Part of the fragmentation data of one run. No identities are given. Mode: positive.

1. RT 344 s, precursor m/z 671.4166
peak 671.4089 999
peak 95.0855 209
peak 164.8658 201
peak 458.8206 200
peak 453.2309 192
peak 357.7259 188
peak 440.9224 186
peak 67.0547 174

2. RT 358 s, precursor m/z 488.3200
peak 488.3154 999
peak 95.0858 134
peak 131.0858 104
peak 81.0700 88
peak 107.0857 78
peak 69.0703 74
peak 264.2685 74
peak 109.1010 68
peak 121.1015 67
peak 143.0860 67

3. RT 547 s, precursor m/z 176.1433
peak 176.1432 999
peak 153.9369 96
peak 134.0711 86
peak 135.0553 79
peak 136.0220 69
peak 137.0946 68
peak 135.0444 66
peak 135.0653 62
peak 148.9035 57

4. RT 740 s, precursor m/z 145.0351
peak 122.0192 999
peak 121.9661 370
peak 84.9597 283
peak 97.0075 74
peak 62.9294 61

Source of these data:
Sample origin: Mus musculus
Instrument: Q Exactive
Preparation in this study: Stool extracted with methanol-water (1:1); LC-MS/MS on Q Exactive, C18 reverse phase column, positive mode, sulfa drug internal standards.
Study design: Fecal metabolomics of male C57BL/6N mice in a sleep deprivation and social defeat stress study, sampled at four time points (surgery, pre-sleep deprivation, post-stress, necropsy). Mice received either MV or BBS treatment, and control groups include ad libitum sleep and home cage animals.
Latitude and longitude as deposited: 42.06 N, 87.67 W
Strain: C57BL/6N
Method: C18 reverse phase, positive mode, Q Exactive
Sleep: sleep deprivation
Material: stool
Treatment: BBS (control)
Extract: methanol-water (1:1)
Time: necropsy
Title: ONR Primary - Stool
